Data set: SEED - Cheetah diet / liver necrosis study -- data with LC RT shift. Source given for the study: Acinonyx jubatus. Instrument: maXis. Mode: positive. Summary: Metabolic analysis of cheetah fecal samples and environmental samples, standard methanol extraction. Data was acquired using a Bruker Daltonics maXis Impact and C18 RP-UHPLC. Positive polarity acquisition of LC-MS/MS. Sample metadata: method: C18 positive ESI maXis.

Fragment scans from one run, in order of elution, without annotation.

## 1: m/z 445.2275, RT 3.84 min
{"ions": [[86.0964, 41], [120.0814, 60], [184.0900, 550], [185.0968, 292], [186.1018, 39], [187.1425, 55], [188.1065, 123], [201.1153, 83], [202.1224, 163], [216.1385, 1000], [217.1409, 214], [342.1630, 146], [401.2382, 236], [402.2385, 69]]}

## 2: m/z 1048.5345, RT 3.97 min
{"ions": [[499.2538, 145], [648.3033, 232], [713.3250, 181], [731.3323, 360], [732.3435, 195], [749.3541, 277], [826.4144, 305], [844.4239, 799], [845.4235, 398], [846.4219, 151], [862.4349, 1000], [863.4362, 380], [864.4296, 188], [1048.5397, 576]]}

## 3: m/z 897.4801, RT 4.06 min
{"ions": [[155.0823, 103], [173.0905, 111], [189.0848, 107], [235.1187, 193], [395.2064, 108], [423.1968, 488], [494.2764, 136], [522.2654, 707], [523.2706, 194], [651.3376, 76], [669.3360, 618], [670.3400, 263], [709.4062, 132], [897.4865, 1000]]}

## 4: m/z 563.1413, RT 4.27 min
{"ions": [[86.0963, 49], [120.0808, 71], [129.1038, 63], [137.0591, 268], [151.0389, 1000], [152.0437, 144], [173.1293, 49], [179.0703, 325], [181.0506, 46], [186.1246, 40], [187.1107, 60], [214.1164, 42], [243.1338, 45], [561.3394, 46]]}

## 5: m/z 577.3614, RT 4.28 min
{"ions": [[86.0957, 154], [129.1029, 89], [136.0763, 118], [137.0587, 159], [151.0392, 1000], [152.0428, 68], [179.0703, 275], [185.0934, 95], [185.1650, 301], [199.1803, 68], [213.1608, 269], [227.1736, 84], [263.1377, 141], [280.1667, 64]]}

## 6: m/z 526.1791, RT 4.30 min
{"ions": [[369.1767, 49], [387.1863, 89], [405.1974, 81], [423.2062, 48], [443.1373, 38], [467.1374, 44], [485.1510, 562], [486.1562, 157], [487.1559, 74], [503.1624, 1000], [504.1649, 272], [505.1624, 63]]}

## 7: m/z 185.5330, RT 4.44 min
{"ions": [[84.9589, 77], [124.9984, 73], [137.0240, 67], [147.0102, 210], [152.0631, 161], [153.0696, 109], [155.0353, 57], [156.0160, 375], [160.0296, 53], [165.0213, 617], [174.0254, 1000], [181.0661, 139], [182.0690, 86], [183.0307, 130]]}

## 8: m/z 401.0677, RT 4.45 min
{"ions": [[137.0245, 39], [199.0746, 51], [255.0650, 1000], [256.0691, 197], [274.0387, 418], [275.0455, 82], [283.0442, 264], [284.0442, 51], [293.0112, 331], [311.0230, 313], [312.0277, 66], [329.0331, 441], [330.0372, 95], [347.0434, 57]]}

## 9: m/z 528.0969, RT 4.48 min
{"ions": [[86.0986, 46], [148.0054, 155], [180.1037, 41], [248.0970, 72], [255.0646, 120], [266.1090, 33], [277.0476, 1000], [278.0506, 61], [280.0706, 32], [295.0619, 32], [345.1656, 73], [368.1549, 34], [386.1733, 35], [409.1843, 33]]}

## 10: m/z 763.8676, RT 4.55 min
{"ions": [[70.0639, 70], [159.0897, 122], [185.1639, 88], [205.0981, 152], [213.1573, 67], [302.1501, 1000], [303.1537, 144], [400.1950, 90], [428.1912, 77], [569.2198, 93], [586.2433, 67], [699.3246, 68], [729.3323, 188], [730.3349, 90]]}

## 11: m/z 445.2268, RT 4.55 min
{"ions": [[154.1342, 69], [184.0898, 55], [185.0966, 94], [188.1082, 254], [189.0233, 56], [202.1212, 276], [216.1392, 1000], [217.1404, 155], [233.0877, 61], [294.1602, 44], [326.1326, 62], [327.1378, 113], [401.2391, 326], [402.2386, 87]]}

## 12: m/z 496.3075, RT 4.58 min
{"ions": [[86.0959, 67], [137.0453, 45], [180.1035, 51], [184.0739, 612], [185.0768, 76], [199.1090, 44], [343.1617, 75], [381.1096, 43], [398.3420, 1000], [399.3433, 290], [400.3429, 51], [494.2677, 71]]}
